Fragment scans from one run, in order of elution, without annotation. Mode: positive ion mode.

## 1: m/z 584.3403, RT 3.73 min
247.0959  100% / 582.2853  45% / 195.0594  42% / 245.1066  42% / 582.2325  41% / 285.1655  34% / 581.3024  33% / 581.2587  33% / 229.0814  32% / 163.0064  32% / 126.9986  31% / 120.0415  30% / 136.0379  28% / 217.1040  25% / 85.0157  25% / 86.0485  25% / 584.3478  22% / 72.0296  21% / 80.9842  20% / 358.2021  20% / 152.0706  18% / 70.0125  18%

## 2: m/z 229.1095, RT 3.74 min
125.0317  100% / 105.0264  96% / 229.1102  29% / 106.0298  16% / 110.0051  11% / 213.0765  10% / 103.0098  9% / 161.0324  9% / 186.0606  9% / 144.0468  8% / 227.0599  8% / 210.0635  7% / 133.0348  7% / 200.0433  6% / 168.0460  6% / 186.0249  6% / 182.0689  5% / 160.0408  5% / 79.0048  5% / 185.0817  5% / 97.0308  5% / 173.0458  5%

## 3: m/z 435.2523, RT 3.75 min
207.0865  100% / 335.1807  90% / 151.0883  29% / 222.0844  24% / 435.2572  18% / 336.1830  14% / 208.0896  13% / 195.0591  9% / 433.1741  8% / 289.1695  8% / 223.0873  6% / 116.0286  6% / 179.0880  6% / 229.1281  6% / 120.0417  5% / 86.0492  5% / 432.3013  5% / 432.1747  4% / 292.1858  4% / 204.0749  4% / 433.3057  4% / 297.1074  4%

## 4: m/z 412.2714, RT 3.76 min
154.0885  100% / 182.0878  97% / 70.0133  31% / 410.1917  15% / 410.1518  14% / 195.0588  12% / 155.0919  12% / 412.2748  11% / 183.0906  10% / 183.1203  7% / 95.9985  7% / 86.0486  6% / 137.0223  6% / 204.0810  6% / 174.0588  6% / 216.0800  6% / 80.9857  5% / 309.1061  5% / 238.1002  5% / 138.0278  5% / 368.1567  5% / 217.0626  5%

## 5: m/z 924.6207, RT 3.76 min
924.6238  100% / 680.4368  45% / 310.1967  38% / 510.3251  33% / 793.5257  30% / 377.1703  29% / 609.3980  27% / 409.2713  27% / 492.3139  26% / 591.3872  22% / 326.2293  21% / 681.4368  17% / 581.3652  16% / 439.3202  16% / 794.5217  14% / 197.1007  14% / 411.2543  14% / 211.1173  13% / 552.4125  13% / 393.2380  12% / 922.4752  11% / 922.5296  10%

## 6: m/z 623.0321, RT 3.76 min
623.0333  100% / 540.0045  87% / 477.9853  35% / 558.0145  29% / 393.9605  19% / 475.9900  19% / 455.9806  18% / 413.9676  12% / 415.9645  11% / 620.2751  8% / 195.0607  8% / 331.9388  8% / 621.2901  8% / 541.0067  7% / 621.2576  7% / 86.0490  7% / 351.9496  7% / 120.0420  6% / 457.9748  5% / 395.9597  5%

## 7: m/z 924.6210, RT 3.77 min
924.6223  100% / 310.1960  47% / 680.4350  40% / 510.3269  34% / 492.3140  30% / 609.3978  27% / 793.5244  25% / 393.2407  23% / 409.2734  23% / 591.3868  21% / 197.1006  21% / 439.3195  17% / 326.2275  15% / 377.1724  15% / 211.1185  14% / 681.4351  12% / 922.4796  12% / 581.3907  11% / 552.4099  11% / 921.4750  11% / 213.1355  10% / 921.4166  10%

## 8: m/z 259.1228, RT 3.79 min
243.0903  100% / 259.1255  96% / 229.0741  85% / 244.0990  79% / 163.0911  66% / 149.0728  55% / 98.9302  48% / 116.9450  28% / 201.0740  27% / 257.1089  23% / 135.0531  22% / 121.0358  22% / 148.0635  20% / 227.0952  19% / 215.0468  18% / 202.0605  18% / 122.0440  16% / 147.0570  15% / 175.0571  15% / 257.0695  14% / 136.0601  14% / 200.0453  14%

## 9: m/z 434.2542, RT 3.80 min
207.0866  100% / 335.1811  100% / 434.2553  68% / 432.1796  36% / 151.0890  31% / 120.0408  27% / 222.0837  27% / 182.0867  26% / 195.0569  25% / 336.1870  22% / 137.0221  15% / 418.1216  15% / 176.0426  14% / 110.0286  14% / 204.0760  14% / 80.9850  14% / 289.1684  13% / 208.0931  13% / 190.0565  12% / 256.0749  11% / 86.0487  11% / 176.0752  11%

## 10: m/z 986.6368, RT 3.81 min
986.6406  100% / 555.3737  6% / 668.4623  4% / 984.5149  3% / 442.2833  3% / 293.1679  3% / 493.2947  2% / 984.4307  2% / 983.4885  2% / 392.2453  2% / 983.5449  2% / 86.0484  2% / 364.2485  2% / 663.4117  2% / 136.0391  2% / 556.3743  2% / 592.3698  2% / 211.1191  2% / 983.3619  2% / 984.3931  2% / 475.2833  2% / 983.4069  2%

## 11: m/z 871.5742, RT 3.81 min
439.3220  100% / 326.2298  88% / 320.1448  55% / 552.4105  55% / 213.1347  33% / 440.3243  22% / 340.2461  19% / 411.3244  17% / 553.4147  17% / 433.2377  17% / 327.2333  16% / 453.3382  12% / 227.1511  12% / 871.5681  11% / 524.4128  11% / 321.1504  10% / 86.0485  6% / 185.1355  6% / 281.2027  6% / 390.1542  6% / 394.2996  5% / 525.4207  5%

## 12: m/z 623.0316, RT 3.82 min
623.0327  100% / 540.0042  84% / 558.0146  32% / 477.9827  28% / 475.9872  20% / 393.9598  14% / 413.9654  13% / 455.9781  13% / 195.0607  9% / 331.9385  9% / 621.3159  8% / 415.9628  8% / 621.2557  7% / 353.9424  7% / 120.0402  7% / 620.2391  7% / 86.0479  7% / 541.0023  7% / 289.9243  6% / 351.9473  6% / 620.3118  6% / 457.9803  5%

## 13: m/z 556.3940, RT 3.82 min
171.1179  100% / 154.0890  72% / 182.1238  26% / 199.1535  21% / 369.2632  19% / 341.2292  16% / 323.2175  14% / 351.2504  14% / 184.0437  12% / 172.1210  11% / 221.1041  10% / 86.0497  10% / 155.0913  8% / 352.2393  8% / 195.0585  8% / 333.2385  6% / 554.2288  5% / 183.1275  5% / 324.2160  5% / 120.0395  4% / 334.2322  4% / 153.1043  4%

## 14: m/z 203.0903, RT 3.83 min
159.0584  100% / 121.0358  99% / 203.0908  93% / 160.0659  77% / 145.0398  67% / 146.0486  37% / 161.0733  32% / 160.0415  26% / 133.0385  20% / 132.0434  19% / 144.0442  19% / 188.0752  19% / 147.0338  17% / 161.0492  17% / 186.0617  16% / 118.0275  15% / 147.0530  15% / 162.0608  15% / 115.0130  14% / 148.0385  14% / 146.0245  12% / 94.0200  12%

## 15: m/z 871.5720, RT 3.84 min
439.3205  100% / 326.2300  94% / 552.4102  53% / 320.1447  50% / 213.1343  32% / 440.3245  27% / 340.2451  21% / 327.2325  21% / 553.4124  19% / 227.1507  17% / 411.3239  16% / 433.2385  15% / 453.3357  13% / 321.1476  13% / 871.5674  12% / 524.4124  12% / 869.4319  9% / 86.0480  8% / 868.4481  6% / 155.0480  6% / 868.4109  6% / 281.2040  6%

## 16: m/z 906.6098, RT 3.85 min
906.6093  100% / 492.3125  93% / 310.1974  68% / 393.2392  64% / 661.3964  60% / 591.3831  47% / 491.2830  36% / 291.1512  35% / 572.3459  31% / 390.2274  27% / 211.1180  26% / 662.4182  25% / 590.3572  24% / 409.2724  23% / 150.0557  22% / 775.5052  21% / 493.3130  21% / 592.3930  21% / 904.4852  20% / 381.2745  20% / 774.4818  18% / 473.2708  17%

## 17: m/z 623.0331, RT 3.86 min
623.0322  100% / 540.0045  81% / 477.9835  36% / 558.0118  27% / 393.9615  19% / 455.9844  14% / 475.9869  14% / 415.9635  11% / 413.9687  10% / 331.9428  7% / 620.3067  7% / 620.2350  6% / 621.2787  6% / 195.0583  5% / 541.0085  5% / 351.9481  5% / 120.0398  5% / 86.0483  5% / 289.9283  5% / 478.9825  5% / 621.2365  5% / 621.3181  4%

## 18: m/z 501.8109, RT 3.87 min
86.0486  100% / 500.2259  60% / 195.0587  59% / 500.1703  55% / 245.1653  52% / 499.2199  50% / 132.0627  38% / 120.0413  38% / 157.1001  35% / 390.2284  33% / 152.0719  32% / 180.0723  30% / 277.1377  25% / 185.0984  24% / 80.9845  24% / 310.1954  22% / 136.0382  19% / 211.1193  18% / 324.1194  18% / 392.2013  16% / 482.2089  16% / 293.1698  16%

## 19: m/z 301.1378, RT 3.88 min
153.0683  100% / 301.1394  26% / 257.1434  18% / 137.0306  15% / 229.1454  15% / 103.0101  14% / 80.9833  11% / 256.0763  10% / 255.1232  9% / 299.1296  9% / 111.0476  9% / 154.0737  9% / 105.0253  9% / 138.0440  9% / 146.0592  9% / 299.1110  8% / 213.0803  8% / 200.0743  8% / 175.0526  8% / 160.0433  8% / 214.0558  8% / 244.0783  7%

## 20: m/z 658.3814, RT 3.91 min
229.1314  100% / 283.1466  42% / 217.1097  19% / 245.1057  17% / 230.1351  14% / 195.0596  14% / 183.1193  11% / 281.1306  11% / 656.3229  9% / 86.0494  9% / 656.2524  8% / 158.0850  8% / 70.0134  8% / 120.0406  8% / 473.2732  7% / 110.0299  7% / 430.2267  6% / 655.2349  6% / 655.3670  6% / 656.3771  6% / 228.1456  5% / 655.2718  5%

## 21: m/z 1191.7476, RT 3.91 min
1191.7454  100% / 680.4343  47% / 793.5226  36% / 609.3935  33% / 906.6155  21% / 510.3294  21% / 591.3856  18% / 681.4386  17% / 492.3134  16% / 393.2382  15% / 310.1967  14% / 1189.6268  13% / 794.5284  13% / 581.3713  11% / 120.0402  10% / 1189.5585  10% / 1188.5361  10% / 583.3445  10% / 512.3051  9% / 907.6212  9% / 1188.6799  9% / 694.4455  9%

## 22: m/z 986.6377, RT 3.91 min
986.6384  100% / 984.4983  12% / 983.4952  10% / 983.5964  6% / 984.4067  6% / 229.1321  5% / 984.3535  4% / 668.4610  4% / 983.3824  4% / 555.3803  4% / 638.3586  3% / 245.0892  3% / 982.5905  3% / 984.6279  3% / 183.1238  3% / 669.4591  3% / 86.0488  2% / 967.3531  2% / 666.4818  2% / 247.0936  2% / 211.1186  2% / 598.2731  2%

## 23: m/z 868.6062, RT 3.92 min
341.2295  100% / 494.3549  81% / 439.3177  44% / 307.2216  36% / 326.2280  35% / 171.1175  29% / 320.1465  28% / 342.2330  27% / 357.1920  24% / 552.4112  23% / 866.4791  22% / 866.4292  22% / 495.3590  21% / 154.0892  21% / 583.3652  20% / 324.2508  18% / 865.4768  18% / 227.1496  16% / 865.3991  14% / 324.2072  14% / 470.2798  13% / 323.2204  13%

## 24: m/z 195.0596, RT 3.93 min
138.0294  100% / 195.0599  30% / 110.0290  22% / 123.0030  12% / 83.0118  6% / 139.0324  5%

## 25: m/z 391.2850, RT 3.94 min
95.9991  100% / 391.2866  92% / 158.0626  27% / 125.0548  27% / 195.0574  25% / 107.0426  24% / 135.0428  23% / 170.0845  20% / 97.0568  17% / 247.1228  16% / 389.1687  16% / 80.9845  15% / 124.0729  15% / 142.0874  14% / 135.0807  14% / 152.0364  14% / 232.0758  13% / 246.1283  13% / 95.0030  12% / 361.1553  12% / 363.1829  11% / 152.0746  11%

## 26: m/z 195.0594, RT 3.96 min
138.0292  100% / 195.0601  31% / 110.0288  23% / 123.0026  13% / 139.0317  7% / 83.0120  5%

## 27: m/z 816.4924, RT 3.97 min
136.0385  100% / 501.2663  90% / 572.3068  82% / 338.1938  48% / 473.2707  34% / 502.2696  27% / 573.3094  26% / 685.3943  15% / 86.0487  14% / 245.1640  12% / 235.0847  11% / 348.1786  10% / 185.0994  9% / 137.0421  9% / 339.1976  9% / 474.2736  9% / 310.1977  7% / 157.0998  6% / 686.3978  6% / 574.3116  5% / 249.1382  5% / 503.2735  5%

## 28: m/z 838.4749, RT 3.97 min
838.4747  100% / 725.3897  10% / 726.3907  3% / 835.4086  2% / 612.3043  1% / 836.4108  1% / 501.2653  1% / 338.1917  1% / 679.3840  1% / 727.3948  1% / 572.3027  1% / 136.0376  1% / 421.2723  1% / 120.0409  1% / 86.0490  1% / 573.3063  1% / 835.5075  1% / 502.2680  1% / 707.3724  1% / 98.0505  1% / 520.3478  1% / 428.2197  1%

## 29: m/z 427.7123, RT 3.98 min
86.0479  100% / 427.7128  86% / 371.1687  81% / 348.1637  76% / 371.6698  46% / 348.6635  36% / 425.1705  30% / 426.1883  29% / 195.0598  28% / 425.1969  26% / 95.9992  26% / 380.1736  20% / 425.2329  18% / 267.0924  17% / 370.6764  17% / 385.1860  16% / 147.0087  16% / 410.1485  16% / 269.1087  15% / 272.1062  14% / 409.1707  14% / 411.1837  14%

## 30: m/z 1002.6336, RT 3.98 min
1002.6329  100% / 760.4659  8% / 590.3545  5% / 390.2275  5% / 671.4152  4% / 1000.5417  4% / 572.3384  4% / 489.3000  4% / 689.4313  4% / 873.5493  4% / 999.5385  3% / 854.4415  3% / 86.0480  3% / 1000.6465  3% / 999.4595  3% / 195.0587  3% / 1000.4407  3% / 761.4607  3% / 690.4315  2% / 392.2421  2% / 1000.3975  2% / 874.5553  2%

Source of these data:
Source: Pseudomonas fluorescens
Acquired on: impact HD
Study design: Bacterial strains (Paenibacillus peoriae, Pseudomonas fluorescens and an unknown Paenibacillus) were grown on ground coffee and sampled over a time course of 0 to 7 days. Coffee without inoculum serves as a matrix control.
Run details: extract: 50% methanol in water; material: ground coffee culture extract; time: day 2
Dataset: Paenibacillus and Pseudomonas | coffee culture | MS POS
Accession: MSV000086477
